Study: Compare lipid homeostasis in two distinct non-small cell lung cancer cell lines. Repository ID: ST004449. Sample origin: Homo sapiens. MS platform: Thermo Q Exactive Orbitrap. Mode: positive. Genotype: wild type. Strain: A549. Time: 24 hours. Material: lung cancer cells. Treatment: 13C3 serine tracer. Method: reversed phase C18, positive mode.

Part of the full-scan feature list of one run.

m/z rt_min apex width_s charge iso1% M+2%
767.543 11.40 3.2e6 12 - - -
815.550 11.41 3.2e7 11 1 42 -
631.565 11.41 1.9e7 8 1 48 13
643.564 11.41 1.4e7 6 1 47 13
812.540 11.41 1.1e7 11 - - -
768.552 11.41 1.0e7 6 1 46 -
913.576 11.41 5.2e6 8 - - -
814.548 11.41 5.1e6 13 - - -
925.575 11.41 4.0e6 6 1 41 19
793.568 11.42 9.1e7 11 1 45 -
744.552 11.42 3.6e7 8 1 48 13
790.558 11.42 3.4e7 14 1 79 46
738.645 11.42 5.3e6 5 1 54 11
891.594 11.42 3.0e6 8 1 42 -
778.534 11.44 1.0e7 8 1 47 -
1488.890 11.44 5.1e6 5 1 108 91
1466.908 11.44 4.3e6 7 1 99 92
733.956 11.44 3.6e6 5 2 96 -
641.302 11.45 4.6e8 5 1 29 6
646.257 11.45 8.3e7 4 1 29 4
756.549 11.45 6.0e7 11 1 47 12
729.589 11.45 3.4e7 5 1 45 17
818.570 11.45 6.3e6 14 1 43 13
662.231 11.45 5.6e6 4 1 30 13
751.571 11.45 5.4e6 5 1 39 18
696.495 11.45 5.0e6 5 1 37 14
536.164 11.48 3.1e6 5 1 54 -
1464.099 11.51 4.3e7 8 - - -
1467.109 11.51 7.7e6 8 1 39 -
767.530 11.51 3.2e6 4 - - -
732.553 11.52 1.7e9 10 1 45 13
705.589 11.52 2.6e8 6 1 51 73
754.534 11.52 2.5e8 10 - - -
727.572 11.52 3.5e7 5 1 49 76
369.351 11.52 2.7e7 5 1 29 3
795.574 11.52 1.2e7 16 1 29 -
770.508 11.52 6.9e6 10 - - -
856.583 11.52 6.8e6 5 1 58 20
806.643 11.52 5.7e6 7 1 30 -
690.506 11.53 2.6e7 8 1 40 30
712.487 11.53 6.1e6 8 1 42 24
1437.137 11.53 5.9e6 6 1 84 90
755.537 11.58 1.1e8 10 - - -
1465.102 11.58 3.7e7 8 1 47 -
1486.080 11.58 1.3e7 8 1 87 51
805.641 11.58 1.1e7 8 - - -
755.036 11.58 6.4e6 10 1 23 -
1120.308 11.58 5.9e6 8 2 141 -
843.582 11.58 3.6e6 16 1 66 -
717.590 11.59 1.5e7 5 1 51 42
836.537 11.59 1.5e7 10 1 64 22
770.567 11.59 8.8e6 12 1 46 16
791.601 11.59 5.0e6 10 - - -
568.529 11.59 3.6e6 5 1 32 -
812.493 11.59 3.5e6 11 1 57 36
771.514 11.59 3.3e6 11 1 48 -
651.565 11.60 4.4e6 8 1 54 16
1490.115 11.62 1.1e7 6 1 88 43
1538.114 11.62 5.0e6 7 1 86 -
513.536 11.62 4.2e6 5 1 39 -
1512.097 11.62 3.6e6 5 1 112 -
806.568 11.63 1.7e8 7 1 52 -
828.550 11.63 2.3e7 7 1 56 -
657.580 11.63 1.1e7 7 1 47 12
768.043 11.63 3.2e6 6 - - -
720.553 11.66 7.6e7 7 1 42 11
716.522 11.66 5.7e7 9 1 45 -
764.521 11.66 4.7e7 6 1 53 30
738.503 11.66 9.4e6 10 1 54 -
786.503 11.66 8.3e6 5 1 57 31
575.502 11.66 3.8e6 10 - - -
1514.110 11.68 3.6e6 10 1 78 -
886.553 11.68 3.0e6 8 1 62 -
1564.130 11.69 5.7e6 7 1 80 56
758.568 11.70 8.0e8 10 1 47 13
782.568 11.70 5.4e8 7 1 48 -
780.550 11.70 9.7e7 11 1 47 -
722.511 11.70 7.3e7 6 1 47 16
804.550 11.70 6.6e7 7 1 51 -
690.542 11.70 1.9e7 7 1 41 -
744.493 11.70 1.1e7 6 1 55 16
1540.129 11.70 1.1e7 6 1 85 44
1516.130 11.70 8.4e6 8 1 89 44
862.552 11.70 5.7e6 12 1 61 22
796.523 11.70 3.4e6 11 - - -
740.521 11.72 1.0e8 6 1 51 41
762.502 11.72 1.9e7 6 1 47 -
718.528 11.72 1.3e7 10 1 38 -
599.502 11.72 4.5e6 6 1 51 14
712.523 11.72 2.9e6 6 1 44 -
710.511 11.74 7.3e6 5 1 45 -
766.573 11.74 7.2e6 5 1 46 -
817.614 11.74 3.7e6 10 1 50 -
832.583 11.76 8.1e7 7 1 57 -
692.558 11.76 3.2e7 6 1 43 11
854.565 11.76 1.4e7 5 1 53 -
1484.919 11.76 6.4e6 5 1 80 68
714.539 11.76 5.1e6 5 1 36 -
1506.901 11.76 3.0e6 5 1 99 74
812.513 11.77 5.2e6 6 1 42 -
790.533 11.79 3.0e7 6 1 53 29
963.905 11.79 1.6e7 6 1 62 22
753.613 11.79 4.5e6 6 1 36 11
679.373 11.79 3.3e6 5 1 34 -
983.874 11.80 8.9e7 7 1 67 26
1005.856 11.80 2.1e7 7 1 68 22
1042.922 11.80 5.6e6 7 1 72 21
808.584 11.81 2.9e8 6 1 52 15
746.569 11.81 2.9e8 7 1 46 12
830.566 11.81 4.4e7 6 1 51 -
1056.963 11.81 9.3e6 7 1 69 31
766.537 11.83 1.7e8 7 1 50 -
768.546 11.83 8.9e7 7 1 39 -
788.518 11.83 3.3e7 7 1 53 -
704.521 11.83 8.3e6 6 1 47 -
625.518 11.83 6.5e6 6 1 41 -
698.510 11.83 6.0e6 7 1 42 -
810.504 11.83 4.0e6 7 1 37 -
719.605 11.84 3.5e6 6 1 54 76
858.599 11.86 6.4e6 9 1 49 17
674.511 11.87 2.7e7 7 1 39 10
743.541 11.87 1.5e7 10 1 53 17
1468.924 11.87 9.3e6 6 1 99 108
1490.906 11.88 1.0e7 6 1 95 92
734.965 11.88 6.7e6 6 2 97 -
696.493 11.88 5.1e6 7 1 48 -
736.527 11.88 4.7e6 7 1 42 -
725.959 11.88 3.6e6 7 2 113 -
745.956 11.88 3.3e6 5 2 78 -
292.102 11.88 3.0e6 7 - - -
731.605 11.90 8.5e7 6 1 51 39
753.586 11.90 1.6e7 6 1 47 37
791.564 11.90 3.8e6 5 - - -
274.091 11.90 3.6e6 7 1 16 -
1265.846 11.90 3.5e6 7 1 83 101
736.947 11.90 3.2e6 5 2 93 -
806.566 11.91 4.0e7 11 1 52 -
716.558 11.91 3.3e7 9 1 44 -
738.539 11.91 5.9e6 8 1 46 -
784.584 11.92 2.3e8 12 1 50 13
794.567 11.92 2.4e7 8 1 43 -
740.554 11.92 9.2e6 10 1 43 -
820.584 11.92 5.5e6 7 1 39 -
772.584 11.94 1.2e8 8 1 48 13
790.569 11.94 1.1e7 7 1 44 -
730.538 11.95 1.5e7 7 1 47 -
520.508 11.95 8.6e6 5 1 52 -
522.515 11.95 5.1e6 6 1 46 13
770.508 11.96 3.7e7 6 1 51 21
793.619 11.96 3.3e6 4 1 48 -
792.493 11.96 3.1e6 6 1 59 -
1518.148 11.96 2.9e6 5 1 111 -
734.568 11.98 8.2e8 6 1 46 13
748.526 11.98 2.0e8 6 1 50 -
756.549 11.98 1.1e8 6 1 45 -
718.573 11.98 6.3e7 11 1 44 12
1468.129 11.98 8.1e6 5 1 96 46
838.553 11.98 7.3e6 6 1 55 22
692.522 11.98 5.8e6 5 1 45 36
754.618 11.98 2.9e6 6 1 45 -
796.583 12.00 1.6e7 12 1 54 -
665.581 12.00 1.3e7 6 1 38 9
754.537 12.00 1.1e7 6 1 54 -
788.555 12.00 5.6e6 6 1 50 -
791.564 12.00 2.9e6 7 - - -
766.573 12.02 5.1e7 5 1 49 -
856.581 12.02 7.6e6 11 1 46 -
1458.087 12.02 5.6e6 4 1 93 50
704.557 12.02 4.9e6 6 1 49 -
1480.069 12.02 4.5e6 5 1 90 69
724.527 12.03 7.7e8 6 1 46 15
746.508 12.03 1.1e8 5 1 48 -
834.599 12.03 6.0e7 6 1 52 16
1448.046 12.03 1.9e7 4 1 96 47
792.588 12.03 1.8e7 11 1 31 -
583.507 12.03 1.2e7 6 1 49 13
768.491 12.03 7.9e6 5 1 41 -
484.281 12.03 6.0e6 6 1 27 9
361.273 12.03 3.0e6 7 - - -
762.481 12.03 2.9e6 3 1 53 -
742.573 12.05 1.7e7 6 1 45 -
1470.028 12.05 5.4e6 4 1 88 86
364.260 12.05 4.0e6 6 1 24 -
816.588 12.05 3.7e6 6 - - -
700.526 12.06 2.7e7 7 1 42 14
674.288 12.06 2.5e7 5 1 26 5
1494.148 12.06 6.8e6 5 1 109 46
610.183 12.06 4.2e6 6 - - -
722.509 12.06 4.1e6 5 1 43 -
611.183 12.06 3.6e6 4 1 60 -
669.333 12.07 2.8e8 6 1 31 6
768.587 12.07 5.1e7 7 1 44 13
774.541 12.07 2.6e7 7 1 56 22
1484.103 12.07 1.7e7 4 1 92 50
1506.084 12.07 8.6e6 5 1 98 57
780.631 12.07 6.2e6 7 1 45 -
819.634 12.07 4.3e6 6 1 52 -
706.572 12.07 4.1e6 6 1 38 -
796.524 12.07 3.3e6 6 1 61 -
744.589 12.09 1.8e7 11 1 55 11
1528.168 12.09 4.0e6 6 1 75 56
1542.647 12.10 3.6e6 6 - - -
760.584 12.11 3.5e9 7 1 47 13
1520.161 12.11 1.6e8 5 1 93 48
833.673 12.11 1.7e7 7 1 50 20
1542.144 12.11 1.6e7 7 1 106 64
577.518 12.11 1.3e7 7 - - -
1162.354 12.11 6.5e6 7 2 124 -
728.549 12.11 6.1e6 7 - - -
822.600 12.11 4.8e6 11 1 61 -
782.565 12.13 2.3e8 10 1 48 -
1478.114 12.13 1.1e7 5 1 79 64
783.067 12.13 7.2e6 9 1 29 -
818.604 12.13 4.9e6 7 - - -
1500.093 12.13 4.5e6 7 1 86 89
718.537 12.14 1.5e8 7 1 45 32
1510.116 12.14 7.9e6 6 1 86 46
740.520 12.16 1.8e7 7 1 42 -
864.569 12.16 1.0e7 11 1 52 21
578.521 12.16 4.9e6 7 1 14 -
730.573 12.16 3.5e6 7 1 52 -
750.543 12.17 1.8e8 7 1 51 -
772.523 12.17 2.5e7 6 1 48 -
860.615 12.17 1.2e7 8 1 57 20
733.620 12.17 1.0e7 5 1 53 69
798.539 12.17 6.5e6 10 1 44 -
1532.099 12.17 4.3e6 6 1 106 64
1570.174 12.17 3.6e6 12 1 102 -
748.585 12.18 2.8e7 6 1 45 -
688.526 12.18 5.7e6 6 1 38 -
794.604 12.21 3.8e7 6 1 51 14
816.587 12.21 4.6e6 6 1 40 -
1546.178 12.22 1.7e7 6 1 99 52
732.589 12.22 8.7e6 7 1 46 -
1568.161 12.22 3.9e6 6 1 98 -
770.603 12.24 7.0e6 5 1 38 -
754.563 12.24 2.9e6 9 1 34 -
786.600 12.25 1.3e9 8 1 49 14
744.553 12.25 2.9e8 7 1 47 23
808.581 12.25 1.3e8 8 1 50 -
834.599 12.25 5.6e7 6 1 54 -
766.534 12.25 4.1e7 8 1 49 -
1572.193 12.25 2.1e7 6 1 97 50
603.533 12.25 1.7e7 7 1 42 -
798.598 12.25 1.0e7 14 1 54 16
890.585 12.25 7.5e6 8 1 52 16
856.581 12.25 6.2e6 6 1 51 -
859.687 12.25 5.6e6 7 1 60 19
1530.146 12.25 5.4e6 6 1 99 70
1552.130 12.25 5.0e6 6 1 97 -
1594.173 12.25 4.1e6 7 1 84 -
824.555 12.25 4.1e6 8 1 53 26
1488.097 12.25 3.5e6 4 1 73 55
809.081 12.25 3.1e6 5 - - -
794.561 12.27 2.3e7 7 - - -
793.555 12.27 2.3e7 6 - - -
814.531 12.27 6.1e6 9 1 62 -
845.649 12.27 3.3e6 13 1 50 -
762.543 12.28 4.3e6 5 1 68 -
1554.140 12.29 5.4e6 7 1 84 86
1596.191 12.31 6.6e6 8 1 74 36
1512.097 12.31 4.5e6 5 1 78 93
1576.127 12.31 3.0e6 7 1 94 -
792.546 12.32 4.7e7 11 - - -
1536.093 12.32 6.3e6 6 1 101 -
1560.089 12.32 4.3e6 8 1 72 54
768.553 12.33 4.5e8 7 1 54 74
810.599 12.33 2.9e8 7 1 51 -
790.533 12.33 5.7e7 7 1 55 -
627.534 12.33 2.4e7 6 1 45 13
832.581 12.33 2.4e7 8 1 56 -
281.051 12.33 6.2e6 472 - - -
738.542 12.35 2.7e7 7 1 48 -
812.516 12.35 4.0e6 7 1 53 -
718.573 12.36 5.0e7 7 1 43 -
676.526 12.36 7.1e6 6 1 47 -
758.605 12.36 2.9e6 11 1 37 -
770.601 12.37 1.1e7 5 1 44 13
824.614 12.40 5.1e6 15 1 52 16
707.406 12.43 3.4e6 5 1 37 -
683.348 12.43 3.1e6 5 1 31 -
720.589 12.44 6.9e7 7 1 44 13
836.615 12.44 6.9e7 7 1 53 15
726.542 12.44 5.7e7 7 1 50 -
794.568 12.44 2.7e7 7 1 52 -
732.553 12.44 2.5e7 7 1 50 -
748.524 12.44 1.4e7 7 1 54 -
858.597 12.44 1.3e7 7 1 50 -
742.571 12.44 1.2e7 7 1 48 -
816.551 12.44 6.7e6 7 1 53 -
738.623 12.44 6.5e6 6 1 56 13
754.534 12.44 5.4e6 7 1 49 -
756.548 12.44 3.2e6 7 1 59 -
774.600 12.46 1.5e8 7 1 48 13
796.580 12.46 3.7e7 7 1 45 -
764.559 12.46 3.4e6 11 1 45 -
702.542 12.50 2.5e8 6 1 44 14
744.589 12.50 9.4e7 7 1 46 -
724.524 12.50 6.5e7 6 1 42 -
561.523 12.50 6.9e6 6 1 46 -
462.297 12.50 2.9e6 6 1 24 -
766.571 12.51 1.9e7 7 1 48 -
746.508 12.51 7.7e6 7 1 48 -
793.566 12.51 5.1e6 24 - - -
706.563 12.55 2.9e6 8 1 28 -
862.631 12.57 1.7e7 7 1 57 16
764.639 12.57 1.5e7 6 1 49 15
758.569 12.57 1.2e7 8 1 44 -
884.613 12.57 3.7e6 8 1 58 -
746.605 12.58 1.9e8 7 1 46 12
768.586 12.58 4.3e7 7 1 45 -
759.637 12.58 1.5e7 7 1 53 52
772.575 12.58 1.3e7 7 1 40 -
781.617 12.58 3.8e6 6 1 53 45
800.615 12.59 4.3e7 9 1 48 14
822.597 12.59 1.0e7 7 1 47 -
684.202 12.59 8.5e6 6 1 67 51
776.557 12.61 1.0e8 7 1 50 20
812.615 12.61 9.0e7 15 1 52 16
798.540 12.61 2.9e7 6 1 50 21
820.522 12.61 3.8e6 6 1 52 19
750.540 12.62 1.5e7 7 1 47 -
818.603 12.62 5.4e6 7 1 43 -
728.558 12.63 5.7e7 11 1 47 14
770.604 12.63 1.8e7 11 1 51 -
720.553 12.63 9.8e6 6 1 50 36
795.571 12.63 8.5e6 6 - - -
792.587 12.63 3.3e6 10 - - -
784.581 12.66 4.3e7 7 1 49 -
762.599 12.67 2.4e8 7 1 46 14
787.658 12.67 6.1e6 12 1 38 10
1504.110 12.69 6.5e6 5 1 108 53
1526.091 12.69 3.4e6 4 1 82 60
752.558 12.70 4.4e8 7 1 49 18
663.453 12.70 1.5e8 6 1 46 11
774.540 12.70 9.8e7 7 1 49 -
796.522 12.70 1.0e7 7 1 55 -
611.539 12.70 7.0e6 6 1 46 -
722.501 12.70 5.3e6 6 1 46 -
772.620 12.72 3.8e7 8 1 47 11
794.604 12.72 2.4e7 7 1 50 -
685.435 12.72 1.6e7 6 1 48 10
820.620 12.72 7.1e6 9 1 38 -
888.647 12.72 5.9e6 7 1 71 19
523.471 12.72 3.9e6 6 1 39 9
820.583 12.72 2.9e6 6 - - -
770.565 12.76 4.7e7 7 1 49 -
838.630 12.76 2.3e7 16 1 56 16
772.575 12.76 2.1e7 6 - - -
785.652 12.76 2.0e7 11 1 54 -
792.550 12.76 9.3e6 5 - - -
860.613 12.76 4.8e6 7 1 65 -
807.633 12.76 4.2e6 11 1 51 -
756.579 12.78 7.9e6 7 1 36 -
790.533 12.78 4.4e6 10 1 40 -
697.364 12.80 4.0e8 6 1 34 8
746.569 12.80 3.1e8 6 1 49 39
702.319 12.80 6.4e7 7 1 32 8
768.550 12.80 5.5e7 7 1 53 -
796.619 12.80 2.8e7 6 1 49 12
605.549 12.80 2.5e7 6 1 41 10
718.294 12.80 4.0e6 7 1 31 18
1492.131 12.80 4.0e6 5 1 61 68
826.629 12.80 3.6e6 11 1 53 20
1576.225 12.81 6.0e6 6 1 102 56
1556.160 12.81 3.9e6 5 1 103 71
788.615 12.82 8.9e8 7 1 50 14
810.597 12.82 1.4e8 10 1 49 -
779.576 12.82 1.1e7 17 - - -
811.098 12.82 4.6e6 8 1 27 -
892.600 12.84 8.3e6 9 1 52 16
811.665 12.85 3.8e7 7 1 54 40
796.583 12.85 1.6e7 7 1 53 51
716.558 12.85 8.4e6 7 1 45 -
826.571 12.85 4.6e6 10 1 54 22
847.664 12.86 4.2e6 10 1 59 21
818.565 12.86 3.8e6 7 1 54 -
641.597 12.86 3.2e6 7 1 47 11
833.649 12.88 8.8e6 7 1 58 45
868.555 12.88 5.0e6 7 1 54 48
761.652 12.88 4.2e6 6 1 55 54
584.524 12.89 3.6e6 11 1 39 10
772.585 12.91 2.9e7 9 1 50 28
776.616 12.91 5.4e6 8 1 47 -
549.487 12.91 3.3e6 12 1 47 8
766.574 12.91 3.3e6 7 1 55 -
794.567 12.92 1.1e7 8 1 40 -
803.663 12.95 5.6e6 7 1 56 64
814.631 12.96 1.2e8 9 1 52 15
836.613 12.96 3.4e7 9 1 51 -
773.652 12.96 4.0e6 7 1 47 26
760.621 12.96 3.5e6 8 1 47 -
787.667 12.98 3.8e6 7 - - -
589.479 12.98 3.6e6 12 1 41 9
754.574 12.99 3.9e7 8 1 44 17
776.556 12.99 1.2e7 8 1 51 -
864.647 13.00 7.4e6 10 1 56 18
778.574 13.02 2.2e7 6 1 50 -
800.556 13.02 6.8e6 6 1 49 -
799.669 13.03 1.3e7 7 1 58 54
